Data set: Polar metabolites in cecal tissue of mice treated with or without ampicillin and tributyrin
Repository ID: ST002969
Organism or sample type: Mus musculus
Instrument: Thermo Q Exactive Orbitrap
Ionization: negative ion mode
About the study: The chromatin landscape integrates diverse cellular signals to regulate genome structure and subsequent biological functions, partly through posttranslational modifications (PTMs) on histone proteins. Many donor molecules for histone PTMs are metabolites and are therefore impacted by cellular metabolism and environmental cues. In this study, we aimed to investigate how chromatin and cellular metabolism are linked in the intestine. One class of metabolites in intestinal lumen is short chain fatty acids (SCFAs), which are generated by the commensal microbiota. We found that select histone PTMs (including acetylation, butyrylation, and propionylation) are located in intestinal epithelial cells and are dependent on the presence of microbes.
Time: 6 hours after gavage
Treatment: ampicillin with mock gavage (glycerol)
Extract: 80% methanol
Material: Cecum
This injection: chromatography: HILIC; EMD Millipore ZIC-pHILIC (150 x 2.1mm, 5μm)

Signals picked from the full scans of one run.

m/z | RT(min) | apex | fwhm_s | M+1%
275.143 | 2.18 | 1.3e5 | 7 | -
269.131 | 2.18 | 1.3e5 | 9 | -
205.160 | 2.18 | 1.2e5 | 16 | -
401.291 | 2.18 | 1.1e5 | 16 | -
234.150 | 2.18 | 8.8e4 | 12 | -
76.659 | 2.18 | 7.3e4 | 9 | -
572.373 | 2.18 | 3.7e5 | 9 | -
588.368 | 2.18 | 3.6e5 | 9 | 35
530.288 | 2.18 | 3.1e5 | 9 | -
457.317 | 2.18 | 3.0e5 | 7 | -
678.486 | 2.18 | 2.8e5 | 10 | -
544.341 | 2.18 | 2.8e5 | 10 | -
725.601 | 2.18 | 2.8e5 | 9 | -
599.527 | 2.18 | 2.8e5 | 12 | -
546.321 | 2.18 | 2.6e5 | 7 | -
520.341 | 2.18 | 2.5e5 | 10 | -
520.305 | 2.18 | 2.3e5 | 10 | -
557.458 | 2.18 | 2.2e5 | 7 | -
634.514 | 2.18 | 2.0e5 | 7 | -
438.270 | 2.18 | 1.9e5 | 7 | -
812.521 | 2.18 | 1.6e5 | 10 | -
627.557 | 2.18 | 1.6e5 | 7 | -
443.302 | 2.18 | 1.3e5 | 10 | -
241.057 | 2.21 | 3.4e5 | 14 | -
267.233 | 2.21 | 3.3e5 | 12 | -
145.052 | 2.21 | 3.1e5 | 9 | -
302.242 | 2.21 | 2.6e5 | 12 | -
239.129 | 2.21 | 2.2e5 | 12 | -
431.184 | 2.21 | 1.6e5 | 14 | -
314.216 | 2.21 | 1.3e5 | 9 | -
225.025 | 2.21 | 9.0e4 | 10 | -
114.936 | 2.21 | 8.0e4 | 14 | -
560.336 | 2.21 | 3.6e5 | 10 | -
542.289 | 2.21 | 3.2e5 | 9 | -
576.258 | 2.21 | 3.1e5 | 10 | -
698.486 | 2.21 | 3.1e5 | 34 | -
724.988 | 2.21 | 2.7e5 | 14 | -
508.305 | 2.21 | 2.6e5 | 10 | -
538.352 | 2.21 | 2.5e5 | 9 | -
765.559 | 2.21 | 2.4e5 | 9 | -
532.305 | 2.21 | 2.3e5 | 10 | -
614.383 | 2.21 | 2.3e5 | 12 | -
706.484 | 2.21 | 2.3e5 | 10 | -
448.336 | 2.21 | 2.2e5 | 14 | -
729.528 | 2.21 | 1.9e5 | 14 | -
600.405 | 2.21 | 1.8e5 | 7 | -
655.552 | 2.21 | 1.8e5 | 7 | -
874.560 | 2.21 | 1.8e5 | 23 | -
450.268 | 2.21 | 1.7e5 | 9 | -
478.347 | 2.21 | 1.5e5 | 12 | -
784.586 | 2.21 | 1.3e5 | 25 | -
485.179 | 2.21 | 1.3e5 | 7 | -
170.021 | 2.24 | 3.3e5 | 16 | -
251.202 | 2.24 | 1.7e5 | 10 | -
233.155 | 2.24 | 1.7e5 | 18 | -
325.238 | 2.24 | 1.4e5 | 10 | -
224.028 | 2.24 | 1.2e5 | 14 | -
336.327 | 2.24 | 1.2e5 | 5 | -
385.178 | 2.24 | 7.6e4 | 10 | -
415.270 | 2.24 | 7.5e4 | 7 | -
58.006 | 2.24 | 6.0e4 | 9 | -
58.005 | 2.24 | 4.9e4 | 9 | -
836.581 | 2.24 | 2.9e5 | 16 | -
710.512 | 2.24 | 2.4e5 | 9 | -
712.529 | 2.24 | 2.3e5 | 12 | -
811.569 | 2.24 | 2.2e5 | 18 | -
734.477 | 2.24 | 2.0e5 | 12 | -
571.494 | 2.24 | 2.0e5 | 12 | -
813.585 | 2.24 | 1.8e5 | 14 | -
753.527 | 2.24 | 1.7e5 | 9 | -
692.467 | 2.24 | 1.6e5 | 7 | -
239.202 | 2.27 | 1.4e5 | 11 | -
211.134 | 2.27 | 1.1e5 | 14 | -
391.270 | 2.27 | 9.8e4 | 12 | -
688.492 | 2.27 | 2.1e5 | 16 | -
814.597 | 2.27 | 2.1e5 | 19 | -
478.258 | 2.27 | 1.9e5 | 11 | -
710.474 | 2.27 | 1.5e5 | 11 | -
293.212 | 2.29 | 3.7e5 | 16 | -
319.228 | 2.29 | 1.7e5 | 12 | -
235.170 | 2.29 | 1.3e5 | 11 | -
61.008 | 2.29 | 1.1e5 | 23 | -
257.212 | 2.29 | 5.6e4 | 12 | -
249.186 | 2.29 | 4.9e4 | 9 | -
265.158 | 2.29 | 4.5e4 | 11 | -
810.565 | 2.30 | 3.5e5 | 19 | -
867.559 | 2.30 | 2.9e5 | 18 | -
225.186 | 2.32 | 2.0e5 | 14 | -
223.170 | 2.32 | 1.9e5 | 12 | 19
72.993 | 2.32 | 1.5e5 | 12 | -
267.197 | 2.32 | 1.1e5 | 11 | -
309.207 | 2.32 | 5.8e4 | 18 | -
255.364 | 2.32 | 5.0e4 | 7 | -
317.212 | 2.32 | 4.8e4 | 7 | -
255.124 | 2.32 | 3.8e4 | 18 | -
840.537 | 2.33 | 2.9e5 | 14 | 50
786.566 | 2.33 | 2.8e5 | 16 | -
670.483 | 2.33 | 1.4e5 | 5 | -
529.447 | 2.33 | 1.4e5 | 9 | -
686.478 | 2.33 | 1.2e5 | 9 | -
467.313 | 2.33 | 9.6e4 | 7 | -
606.379 | 2.33 | 8.1e4 | 5 | -
213.186 | 2.35 | 1.6e5 | 12 | -
294.179 | 2.35 | 1.6e5 | 11 | -
241.039 | 2.35 | 8.4e4 | 12 | -
163.063 | 2.35 | 8.0e4 | 7 | -
221.155 | 2.35 | 7.6e4 | 12 | -
299.202 | 2.35 | 6.8e4 | 11 | -
243.197 | 2.35 | 6.0e4 | 12 | -
255.099 | 2.35 | 4.7e4 | 7 | -
149.047 | 2.35 | 4.0e4 | 7 | -
274.112 | 2.35 | 3.9e4 | 7 | -
277.181 | 2.35 | 3.8e4 | 12 | -
121.041 | 2.35 | 3.4e4 | 7 | -
511.305 | 2.36 | 2.1e5 | 14 | 30
799.534 | 2.36 | 1.1e5 | 14 | -
841.578 | 2.36 | 1.0e5 | 27 | -
239.165 | 2.38 | 2.6e5 | 11 | 12
99.045 | 2.38 | 2.1e5 | 20 | -
211.046 | 2.38 | 1.7e5 | 11 | -
241.181 | 2.38 | 1.5e5 | 11 | -
201.150 | 2.38 | 5.5e4 | 7 | -
236.105 | 2.38 | 4.8e4 | 7 | -
179.071 | 2.38 | 4.1e4 | 7 | -
83.050 | 2.38 | 3.8e4 | 11 | -
166.040 | 2.38 | 3.7e4 | 7 | -
848.544 | 2.39 | 2.7e5 | 32 | -
531.273 | 2.39 | 2.1e5 | 16 | -
789.585 | 2.39 | 2.1e5 | 25 | -
592.364 | 2.39 | 1.9e5 | 16 | -
758.569 | 2.39 | 1.8e5 | 16 | 42
782.569 | 2.39 | 9.4e4 | 12 | -
823.580 | 2.39 | 7.6e4 | 12 | -
442.191 | 2.39 | 6.5e4 | 13 | -
226.181 | 2.41 | 1.4e5 | 12 | -
197.155 | 2.41 | 8.7e4 | 11 | -
237.150 | 2.41 | 4.5e4 | 11 | -
699.493 | 2.42 | 3.2e5 | 29 | -
471.333 | 2.42 | 2.7e5 | 16 | -
669.452 | 2.42 | 8.2e4 | 29 | 67
524.279 | 2.42 | 7.0e4 | 11 | -
447.260 | 2.42 | 4.7e4 | 11 | -
464.294 | 2.42 | 4.6e4 | 22 | -
195.139 | 2.44 | 1.7e5 | 11 | -
60.977 | 2.44 | 1.2e5 | 20 | -
113.061 | 2.44 | 1.2e5 | 20 | -
320.128 | 2.44 | 5.2e4 | 11 | -
263.142 | 2.44 | 5.2e4 | 11 | -
279.196 | 2.44 | 5.1e4 | 11 | -
192.067 | 2.44 | 5.1e4 | 13 | -
281.139 | 2.44 | 4.2e4 | 9 | -
128.072 | 2.44 | 3.7e4 | 34 | -
869.558 | 2.45 | 3.0e5 | 11 | -
849.605 | 2.45 | 1.4e5 | 29 | -
593.874 | 2.45 | 1.2e5 | 14 | -
866.591 | 2.45 | 7.4e4 | 13 | -
546.392 | 2.45 | 6.8e4 | 7 | -
621.438 | 2.45 | 4.7e4 | 20 | -
187.134 | 2.47 | 1.9e5 | 11 | -
273.134 | 2.47 | 1.7e5 | 25 | -
244.138 | 2.47 | 1.4e5 | 9 | -
215.165 | 2.47 | 1.3e5 | 11 | -
249.150 | 2.47 | 1.3e5 | 13 | -
155.071 | 2.47 | 9.6e4 | 16 | -
97.066 | 2.47 | 5.2e4 | 16 | -
313.181 | 2.47 | 5.0e4 | 11 | -
248.145 | 2.47 | 4.9e4 | 9 | -
237.080 | 2.47 | 4.6e4 | 16 | -
95.050 | 2.47 | 4.2e4 | 20 | -
227.165 | 2.47 | 3.9e4 | 13 | -
871.534 | 2.48 | 3.4e5 | 16 | 46
873.547 | 2.48 | 1.5e5 | 16 | -
592.866 | 2.48 | 1.2e5 | 16 | -
607.386 | 2.48 | 9.4e4 | 14 | -
515.305 | 2.48 | 8.1e4 | 20 | -
872.572 | 2.48 | 6.6e4 | 7 | -
580.365 | 2.48 | 4.2e4 | 7 | -
82.030 | 2.50 | 3.3e5 | 27 | -
130.041 | 2.50 | 3.2e5 | 9 | -
66.010 | 2.50 | 2.5e5 | 7 | -
213.150 | 2.50 | 2.3e5 | 13 | 16
157.052 | 2.50 | 2.1e5 | 9 | -
138.067 | 2.50 | 1.9e5 | 11 | -
69.009 | 2.50 | 1.5e5 | 13 | -
122.036 | 2.50 | 1.5e5 | 11 | -
61.009 | 2.50 | 9.3e4 | 13 | -
93.009 | 2.50 | 8.9e4 | 7 | -
227.038 | 2.50 | 8.0e4 | 9 | -
117.021 | 2.50 | 6.7e4 | 5 | -
84.029 | 2.50 | 6.7e4 | 34 | -
193.123 | 2.50 | 5.6e4 | 11 | -
183.139 | 2.50 | 4.3e4 | 18 | -
119.025 | 2.50 | 4.2e4 | 9 | -
169.051 | 2.50 | 3.8e4 | 9 | -
249.126 | 2.50 | 3.7e4 | 9 | -
94.030 | 2.50 | 3.7e4 | 11 | -
255.160 | 2.50 | 3.4e4 | 11 | -
593.371 | 2.51 | 2.5e5 | 14 | 36
495.279 | 2.51 | 1.9e5 | 13 | -
842.592 | 2.51 | 1.5e5 | 27 | 46
